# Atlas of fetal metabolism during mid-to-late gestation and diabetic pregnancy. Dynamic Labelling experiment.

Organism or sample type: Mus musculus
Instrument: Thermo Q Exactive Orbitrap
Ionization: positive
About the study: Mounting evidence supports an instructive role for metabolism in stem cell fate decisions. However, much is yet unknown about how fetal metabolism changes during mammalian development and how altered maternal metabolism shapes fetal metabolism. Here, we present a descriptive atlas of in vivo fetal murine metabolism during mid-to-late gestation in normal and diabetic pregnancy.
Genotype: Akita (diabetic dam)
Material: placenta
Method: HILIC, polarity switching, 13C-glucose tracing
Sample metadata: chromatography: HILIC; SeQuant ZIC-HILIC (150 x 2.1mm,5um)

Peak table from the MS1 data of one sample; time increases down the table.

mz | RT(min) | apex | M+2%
239.0308 | 8.03 | 4.4e4 | -
126.0548 | 8.03 | 2.9e4 | -
123.0439 | 8.03 | 2.9e4 | -
257.0735 | 8.03 | 2.5e4 | -
422.0330 | 8.03 | 1.8e4 | -
246.0788 | 8.03 | 1.5e4 | -
306.0472 | 8.03 | 1.1e4 | -
140.0703 | 8.03 | 5.5e3 | -
325.1116 | 8.08 | 8.5e4 | -
284.1708 | 8.08 | 6.7e4 | -
248.1595 | 8.08 | 5.9e4 | -
576.1910 | 8.08 | 5.2e4 | -
207.9717 | 8.08 | 4.3e4 | -
637.1339 | 8.08 | 3.6e4 | -
314.0832 | 8.08 | 1.8e4 | -
277.1384 | 8.08 | 1.5e4 | -
284.0846 | 8.08 | 1.3e4 | -
247.9638 | 8.08 | 1.1e4 | -
367.1196 | 8.08 | 1.1e4 | -
96.0446 | 8.08 | 1.0e4 | -
274.0909 | 8.08 | 8.3e3 | -
157.0968 | 8.08 | 8.2e3 | -
257.0412 | 8.08 | 6.8e3 | -
228.1225 | 8.08 | 6.0e3 | -
102.0551 | 8.14 | 8.0e4 | -
381.0777 | 8.14 | 7.1e4 | -
749.1051 | 8.14 | 7.0e4 | -
164.0735 | 8.14 | 5.3e4 | -
172.0712 | 8.14 | 5.2e4 | -
262.1025 | 8.14 | 4.6e4 | -
293.0832 | 8.14 | 4.5e4 | -
771.0872 | 8.14 | 4.0e4 | -
145.0492 | 8.14 | 3.6e4 | -
163.0602 | 8.14 | 3.1e4 | -
180.0863 | 8.14 | 2.7e4 | -
212.0801 | 8.14 | 2.3e4 | -
771.2599 | 8.14 | 1.8e4 | -
342.1379 | 8.14 | 1.7e4 | -
546.0263 | 8.14 | 1.5e4 | -
74.0969 | 8.14 | 1.1e4 | -
